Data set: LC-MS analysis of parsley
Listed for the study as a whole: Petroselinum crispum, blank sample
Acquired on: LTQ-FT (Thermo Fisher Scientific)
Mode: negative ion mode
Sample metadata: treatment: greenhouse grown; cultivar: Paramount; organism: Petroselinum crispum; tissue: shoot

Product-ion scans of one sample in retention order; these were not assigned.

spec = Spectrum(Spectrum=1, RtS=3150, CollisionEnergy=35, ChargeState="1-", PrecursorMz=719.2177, ions=[(546.1835, 100), (547.1936, 56), (564.2154, 39), (545.1833, 35), (269.1274, 32), (270.1371, 26), (565.1896, 21), (563.1699, 11), (450.1472, 6), (271.1474, 6), (449.3210, 6)])

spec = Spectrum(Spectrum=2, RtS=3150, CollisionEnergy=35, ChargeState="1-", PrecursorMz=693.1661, ions=[(519.4197, 100), (518.2782, 34), (676.3193, 16), (677.2695, 11), (549.2651, 10), (633.4201, 7), (650.3225, 6), (517.0336, 5)])

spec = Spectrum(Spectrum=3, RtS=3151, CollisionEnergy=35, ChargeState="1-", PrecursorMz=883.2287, ions=[(839.1808, 100), (367.0542, 14), (291.0687, 9), (838.5056, 9), (325.1577, 5), (864.3981, 5)])

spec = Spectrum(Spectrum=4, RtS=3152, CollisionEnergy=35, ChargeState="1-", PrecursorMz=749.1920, ions=[(537.2700, 100), (525.4310, 82), (705.0191, 51), (730.7769, 45), (663.2108, 42), (731.4041, 26), (702.9580, 24), (661.1238, 24), (573.3173, 21), (659.4461, 18), (572.3824, 17), (705.6912, 17), (555.3592, 17), (719.1634, 17), (539.1885, 15), (557.2500, 14), (569.2787, 12), (545.3666, 12), (587.3011, 11), (609.4422, 10), (680.9684, 10), (640.3555, 10), (672.6112, 9), (564.1542, 9), (523.2106, 8), (599.5143, 8), (687.1796, 8), (389.1977, 7)])

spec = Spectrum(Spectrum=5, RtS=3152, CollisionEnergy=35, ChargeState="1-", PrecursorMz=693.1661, ions=[(519.4391, 100), (518.7433, 67), (517.6033, 39), (676.1145, 38), (549.1938, 30), (677.3306, 21), (635.3615, 7), (633.4079, 7), (634.4255, 6), (413.1428, 6), (650.5946, 6), (662.2513, 6), (653.7453, 5), (595.3745, 5), (501.5653, 5), (475.2712, 4), (651.5390, 4), (458.9811, 4), (658.3466, 4)])

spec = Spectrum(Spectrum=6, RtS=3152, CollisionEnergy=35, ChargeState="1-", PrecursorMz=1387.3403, ions=[(1003.1299, 100), (877.4471, 52), (1261.9559, 45), (1139.7847, 43), (1016.6461, 39), (1342.3236, 36)])

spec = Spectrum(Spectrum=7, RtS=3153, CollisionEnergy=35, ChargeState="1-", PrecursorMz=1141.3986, ions=[(1097.8917, 100), (594.2914, 96), (954.6476, 85), (1123.4182, 64), (948.9751, 51), (1054.7734, 36), (1097.1486, 25), (1111.4106, 25), (868.6353, 21), (734.6669, 16), (385.4676, 16)])

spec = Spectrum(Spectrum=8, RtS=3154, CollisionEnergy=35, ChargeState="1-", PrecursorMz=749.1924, ions=[(705.1217, 100), (537.3646, 70), (731.1674, 59), (525.2183, 57), (663.1083, 57), (703.1335, 35), (661.1913, 34), (689.1057, 28), (523.2022, 27), (730.2319, 26), (555.1486, 19), (599.2293, 19), (552.9451, 15), (687.4216, 14), (701.2176, 13), (587.2995, 13), (718.1018, 13), (572.5810, 13), (329.1576, 12), (645.2309, 12), (600.9067, 11), (609.4105, 11), (585.4031, 10), (512.9239, 10), (717.1334, 10), (538.1999, 9), (707.0438, 9), (615.3221, 9)])

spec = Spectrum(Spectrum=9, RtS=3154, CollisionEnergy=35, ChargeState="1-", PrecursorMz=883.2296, ions=[(839.1994, 100), (367.1588, 13), (838.5333, 9), (291.1682, 5)])

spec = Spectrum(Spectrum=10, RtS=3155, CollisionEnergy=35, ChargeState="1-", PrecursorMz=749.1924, ions=[(731.2390, 100), (732.2459, 61), (538.2748, 55), (537.0397, 42), (706.2423, 32), (523.0911, 31), (705.1910, 29), (719.7796, 25), (556.1368, 25), (703.9875, 24), (609.5929, 23), (702.3613, 22), (663.4649, 21), (707.3040, 19), (727.7278, 18), (689.3018, 17), (545.3760, 17), (717.3552, 17), (586.0059, 16), (599.4814, 16), (566.2338, 16), (623.2274, 16), (525.4255, 15), (701.5942, 14), (629.6583, 12), (405.4289, 11), (563.3936, 11), (573.4681, 11)])

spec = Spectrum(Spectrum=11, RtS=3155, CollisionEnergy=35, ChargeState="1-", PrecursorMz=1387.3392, ions=[(490.3138, 100), (1364.3726, 87), (1336.5383, 82), (1260.5507, 62), (1342.0852, 62), (1048.2343, 58), (1308.5845, 56), (830.0457, 54), (1369.5168, 38), (1255.3154, 36), (898.3301, 33), (1293.2476, 33), (1368.6556, 25)])

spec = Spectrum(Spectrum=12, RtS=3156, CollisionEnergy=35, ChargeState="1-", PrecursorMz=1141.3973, ions=[(549.6167, 100), (1059.1279, 90), (681.5746, 89), (943.5322, 88), (550.5042, 85), (1097.4305, 81), (893.5387, 68), (751.1008, 61), (1078.7783, 53), (947.3622, 51), (1081.1224, 44), (749.4039, 41), (797.2649, 39), (994.0647, 37), (1077.6619, 36), (961.6101, 34), (1123.2018, 26), (1009.3605, 22), (629.4816, 22)])

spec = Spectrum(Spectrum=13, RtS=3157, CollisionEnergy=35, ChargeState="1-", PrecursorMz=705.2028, ions=[(661.1035, 100), (687.1891, 41), (587.1672, 22), (645.1917, 7), (619.1804, 5), (605.1931, 5)])

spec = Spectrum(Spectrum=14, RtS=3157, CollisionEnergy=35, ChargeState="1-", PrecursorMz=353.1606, ions=[(335.1942, 100), (338.2958, 68), (309.0886, 54), (294.2877, 54), (332.3341, 47), (281.0833, 40), (295.0648, 40), (291.1202, 40), (265.3083, 38), (325.8430, 37), (195.0773, 30), (293.2501, 28), (229.2086, 23), (194.0744, 18), (212.9958, 18), (239.1737, 18), (320.2136, 16), (333.3987, 16), (337.0310, 16), (207.1874, 14)])

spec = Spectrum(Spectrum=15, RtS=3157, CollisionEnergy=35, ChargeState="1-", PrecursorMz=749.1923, ions=[(732.3519, 100), (599.4164, 100), (705.4181, 98), (537.3708, 90), (731.3578, 82), (689.1668, 61), (556.2936, 61), (706.2034, 57), (573.4468, 56), (524.2158, 50), (581.2422, 44), (523.3392, 43), (555.1653, 42), (538.4284, 42), (525.1962, 38), (436.2054, 35), (714.3444, 34), (701.8204, 33), (367.3732, 30), (617.6700, 29), (313.1079, 29), (620.4918, 26), (704.3405, 26), (600.4925, 25), (659.2961, 25), (664.1060, 25), (657.3853, 23), (609.6369, 23)])

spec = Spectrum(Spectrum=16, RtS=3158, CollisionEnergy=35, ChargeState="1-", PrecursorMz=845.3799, ions=[(801.2959, 100), (827.2601, 30), (683.3675, 12), (447.2764, 12), (563.1766, 10), (605.0953, 8), (724.1670, 7), (669.3965, 7), (815.1903, 6), (587.1678, 5), (593.5208, 5), (668.5133, 5), (809.6978, 5), (575.0442, 5), (617.1695, 4), (639.3093, 4), (813.3387, 4)])

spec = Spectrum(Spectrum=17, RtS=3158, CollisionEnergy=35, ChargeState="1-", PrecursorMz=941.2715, ions=[(469.1709, 100), (325.3173, 24), (871.4669, 11), (569.2689, 8), (923.3430, 8), (633.3151, 6), (777.2256, 5), (291.3467, 5), (612.3984, 4)])

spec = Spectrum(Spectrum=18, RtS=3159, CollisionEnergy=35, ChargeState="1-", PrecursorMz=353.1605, ions=[(335.1864, 100), (309.2223, 86), (338.2265, 41), (187.2226, 22), (333.1507, 18), (351.3335, 15), (231.2252, 15), (290.1860, 13), (191.0729, 10), (325.1462, 10), (322.9001, 9), (273.0192, 8), (281.1910, 6), (279.1771, 6), (326.3725, 6), (228.9574, 5)])

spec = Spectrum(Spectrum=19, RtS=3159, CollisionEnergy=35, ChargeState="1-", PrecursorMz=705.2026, ions=[(661.2066, 100), (687.1639, 42), (587.1770, 22), (605.1998, 6), (619.1445, 5), (645.2770, 5)])

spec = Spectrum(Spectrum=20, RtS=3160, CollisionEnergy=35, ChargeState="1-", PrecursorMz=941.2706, ions=[(469.2289, 100), (777.1761, 21), (325.3138, 14), (715.5925, 11), (909.5562, 10), (397.1302, 9), (923.0915, 7), (745.1324, 7), (897.3018, 5), (615.1579, 5), (761.5358, 5)])

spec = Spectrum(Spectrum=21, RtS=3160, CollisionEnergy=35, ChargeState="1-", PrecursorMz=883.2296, ions=[(840.3215, 100), (839.6940, 31), (367.1341, 12), (368.1921, 6)])

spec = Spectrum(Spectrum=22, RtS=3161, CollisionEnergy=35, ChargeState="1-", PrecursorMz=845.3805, ions=[(801.2724, 100), (572.3620, 30), (827.2446, 22), (563.0948, 20), (571.2559, 20), (669.5219, 12), (759.2242, 11), (813.3834, 10), (481.3282, 10), (545.1894, 9), (747.3665, 9), (705.9401, 8), (593.0856, 8), (595.3969, 8), (799.5106, 8), (447.0226, 8), (664.0104, 7), (668.4062, 6), (725.4306, 6), (784.5281, 6), (782.9927, 6), (826.2554, 5), (823.1021, 5), (785.5671, 5), (675.5167, 5), (769.5941, 4), (413.3324, 4)])

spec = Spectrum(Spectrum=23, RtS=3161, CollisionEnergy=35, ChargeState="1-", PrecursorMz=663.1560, ions=[(563.2023, 100), (631.0861, 32), (587.2127, 31)])

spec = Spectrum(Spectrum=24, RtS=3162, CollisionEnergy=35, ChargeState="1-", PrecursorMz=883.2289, ions=[(839.9842, 100), (367.0677, 7), (368.0911, 5)])

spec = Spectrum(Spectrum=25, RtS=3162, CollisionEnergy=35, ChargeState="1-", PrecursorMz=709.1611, ions=[(499.1788, 100), (545.1253, 67), (691.2499, 39), (690.2581, 33), (665.2581, 23), (649.2977, 23), (664.2162, 18), (563.2260, 14), (533.3416, 10), (667.4294, 10), (587.4919, 8), (676.2792, 7), (547.3582, 7), (686.2579, 7), (662.2325, 7), (688.1429, 7), (663.0659, 6), (659.1671, 6), (648.1328, 6), (677.1298, 5), (666.6440, 5), (672.5287, 5), (591.2285, 5), (677.8130, 5), (479.1826, 4), (532.5058, 4), (588.9807, 4)])

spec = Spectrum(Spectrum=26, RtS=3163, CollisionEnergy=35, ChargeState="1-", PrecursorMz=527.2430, ions=[(398.1369, 100), (253.1686, 16), (509.0613, 15), (311.2252, 8), (293.2331, 6), (171.1514, 5), (215.0517, 5), (450.1686, 5)])

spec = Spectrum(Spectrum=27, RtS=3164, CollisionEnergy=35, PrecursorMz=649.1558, ions=[(313.1276, 100), (607.1599, 23), (355.0334, 13), (606.2336, 13), (589.1547, 13), (588.2414, 7), (298.1401, 7), (473.3176, 5), (605.3575, 4), (297.1599, 4)])

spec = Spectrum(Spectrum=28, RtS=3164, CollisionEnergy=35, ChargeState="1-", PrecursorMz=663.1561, ions=[(563.2254, 100), (587.1970, 30), (631.0612, 29)])

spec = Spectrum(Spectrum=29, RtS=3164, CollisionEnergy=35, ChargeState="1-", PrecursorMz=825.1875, ions=[(781.1285, 100), (807.3239, 14), (805.9596, 9), (707.4205, 8), (681.3586, 6), (777.0464, 6), (648.3887, 5), (670.3517, 5), (649.4146, 4)])

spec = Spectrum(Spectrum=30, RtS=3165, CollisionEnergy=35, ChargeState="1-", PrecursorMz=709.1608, ions=[(499.2368, 100), (545.1995, 44), (665.3394, 35), (664.4444, 32), (690.2934, 32), (691.3515, 24), (649.4313, 21), (677.2875, 18), (547.2639, 17), (533.3479, 14), (659.3077, 11), (399.1440, 9), (417.1838, 8), (687.6143, 8), (648.2684, 8), (563.3021, 7), (666.4677, 6), (676.5562, 6), (667.5215, 6), (587.2935, 5), (633.5256, 5), (658.4402, 5), (650.3881, 5), (623.4358, 5), (632.3633, 5), (546.1900, 5), (505.4987, 5), (572.8837, 5)])

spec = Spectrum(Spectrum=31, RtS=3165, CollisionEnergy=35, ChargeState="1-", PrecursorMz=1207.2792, ions=[(1119.0825, 100), (1163.1406, 14), (1162.3201, 6), (1063.5085, 5)])

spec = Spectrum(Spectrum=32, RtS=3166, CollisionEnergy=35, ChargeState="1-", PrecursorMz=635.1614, ions=[(299.0812, 100), (593.2338, 44), (284.0247, 31), (575.2473, 17), (503.1194, 11), (285.1444, 8), (491.2133, 6), (341.1237, 5), (473.1584, 4)])

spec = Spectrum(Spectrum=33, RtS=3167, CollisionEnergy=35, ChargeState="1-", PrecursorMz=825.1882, ions=[(781.7929, 100), (807.6160, 52), (782.4843, 34), (764.4089, 21), (808.3726, 16), (706.9740, 12), (763.3397, 12), (563.0639, 12), (765.2823, 10), (803.7501, 9), (417.1550, 9), (796.4435, 9), (790.0176, 8), (689.3919, 7), (649.4194, 7), (650.5236, 7), (801.5772, 7), (708.0987, 6), (681.6597, 6), (703.2144, 6), (804.8181, 5), (521.3185, 5), (728.4098, 5), (716.9952, 5), (651.3974, 5), (631.9147, 5), (732.5084, 5), (709.4539, 4)])

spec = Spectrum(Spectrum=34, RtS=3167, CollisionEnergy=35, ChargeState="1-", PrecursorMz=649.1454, ions=[(313.1590, 100), (473.2945, 74), (314.1047, 55), (608.3375, 18), (474.4092, 17), (631.3053, 17), (607.3762, 16), (589.1213, 16), (355.1036, 12), (299.0797, 10), (356.1469, 10), (590.2043, 10), (298.0867, 10), (632.2973, 5), (296.9937, 5)])

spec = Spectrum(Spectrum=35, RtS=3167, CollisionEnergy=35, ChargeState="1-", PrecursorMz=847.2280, ions=[(803.2200, 100)])

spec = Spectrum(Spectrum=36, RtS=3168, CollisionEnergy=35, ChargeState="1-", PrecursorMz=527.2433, ions=[(398.1090, 100), (509.1700, 15), (253.0594, 12), (311.0692, 8), (293.2666, 7), (395.2693, 6), (193.2098, 5), (451.3563, 4)])

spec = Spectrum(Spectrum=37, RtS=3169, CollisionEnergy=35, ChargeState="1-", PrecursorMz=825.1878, ions=[(782.0458, 100), (808.3058, 30), (807.2856, 16), (649.4969, 15), (765.1895, 11), (485.2675, 8), (564.0790, 8), (708.5635, 8), (737.3854, 8), (716.5190, 8), (645.3878, 7), (766.4735, 7), (707.5021, 7), (681.3587, 7), (790.1948, 6), (531.3190, 6), (771.4378, 6), (692.2676, 6), (779.9598, 5), (453.3204, 5), (563.3610, 5), (783.8903, 5), (560.5074, 5), (638.1498, 5), (633.6548, 5), (377.3448, 4), (547.2559, 4), (617.4952, 4)])

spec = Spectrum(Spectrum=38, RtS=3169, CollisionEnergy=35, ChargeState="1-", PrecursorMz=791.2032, ions=[(747.2251, 100), (746.6190, 22), (773.2115, 5)])

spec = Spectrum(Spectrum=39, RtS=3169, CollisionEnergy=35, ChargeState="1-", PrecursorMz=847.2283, ions=[(803.1522, 100)])

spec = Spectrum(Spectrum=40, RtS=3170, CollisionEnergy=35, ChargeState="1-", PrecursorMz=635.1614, ions=[(299.0998, 100), (593.1751, 45), (284.0449, 29), (575.2203, 18), (503.1669, 14), (285.0903, 7), (341.1387, 5), (491.3394, 4), (473.2203, 4)])

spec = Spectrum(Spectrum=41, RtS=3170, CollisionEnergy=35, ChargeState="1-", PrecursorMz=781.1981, ions=[(587.1846, 100), (605.1804, 9)])

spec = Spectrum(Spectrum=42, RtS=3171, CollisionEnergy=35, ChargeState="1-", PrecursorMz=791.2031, ions=[(747.1913, 100), (746.5446, 8)])

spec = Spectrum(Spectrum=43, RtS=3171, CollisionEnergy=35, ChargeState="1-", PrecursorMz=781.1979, ions=[(587.1942, 100), (605.2015, 10)])

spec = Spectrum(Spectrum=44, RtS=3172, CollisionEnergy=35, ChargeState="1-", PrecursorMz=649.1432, ions=[(473.3112, 100), (313.1393, 88), (314.1636, 54), (474.3206, 29), (631.3430, 28), (608.1933, 19), (590.3143, 17), (607.3245, 17), (298.0839, 13), (589.3814, 12), (355.0045, 12), (299.1961, 8), (632.3774, 7), (356.1866, 7), (587.3361, 5), (588.6746, 5), (297.2643, 5), (455.3657, 4)])

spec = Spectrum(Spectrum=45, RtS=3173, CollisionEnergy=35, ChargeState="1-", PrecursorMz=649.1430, ions=[(313.1423, 100), (589.2402, 42), (607.2260, 28), (473.2948, 23), (606.4365, 18), (355.0720, 13), (588.3709, 12), (605.4161, 8), (298.1416, 8), (631.3682, 7), (587.4524, 6), (297.1122, 5), (604.5922, 4)])

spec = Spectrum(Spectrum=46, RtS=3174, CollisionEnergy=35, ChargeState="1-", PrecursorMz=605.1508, ions=[(269.0643, 100), (563.1817, 71), (545.1984, 34), (473.1921, 32), (443.2169, 5), (311.1628, 5)])

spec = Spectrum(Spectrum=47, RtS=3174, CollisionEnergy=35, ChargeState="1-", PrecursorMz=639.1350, ions=[(463.1097, 100), (477.1514, 20), (301.0811, 18), (315.1850, 10), (300.0358, 6), (323.1464, 4)])

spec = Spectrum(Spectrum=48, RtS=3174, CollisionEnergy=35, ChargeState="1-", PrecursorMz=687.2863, ions=[(587.2504, 100), (524.4169, 38), (523.3385, 10), (337.1968, 8), (525.4678, 7)])

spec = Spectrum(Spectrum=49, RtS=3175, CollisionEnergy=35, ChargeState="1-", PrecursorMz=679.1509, ions=[(635.2010, 100), (634.5659, 16), (619.2924, 16), (661.2144, 15), (618.2702, 12), (503.2388, 8), (636.2298, 7), (599.3326, 6), (660.2728, 6), (617.1223, 5)])

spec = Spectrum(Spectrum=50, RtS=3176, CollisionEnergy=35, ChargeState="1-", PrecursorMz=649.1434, ions=[(313.1198, 100), (589.1844, 67), (607.1342, 44), (473.4474, 21), (588.2982, 18), (606.3246, 15), (355.0934, 14), (605.2932, 14), (298.1470, 11), (631.3503, 11), (297.0726, 5), (587.1701, 5), (517.0468, 5), (630.2733, 4)])

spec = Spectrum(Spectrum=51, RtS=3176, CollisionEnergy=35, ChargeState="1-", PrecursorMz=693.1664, ions=[(517.2243, 100), (649.3163, 74), (660.1852, 73), (675.3259, 65), (547.2090, 46), (648.3939, 39), (674.5158, 38), (618.2076, 26), (661.2772, 20), (619.2902, 19), (657.2220, 17), (616.3203, 16), (643.3396, 13), (617.3199, 12), (633.2488, 12), (670.9224, 11), (625.3041, 11), (642.3386, 11), (453.1827, 10), (499.3593, 9), (636.5220, 9), (475.3823, 8), (299.0270, 7), (399.3204, 7), (573.2680, 7), (554.9850, 7), (631.3748, 6), (589.0164, 6)])
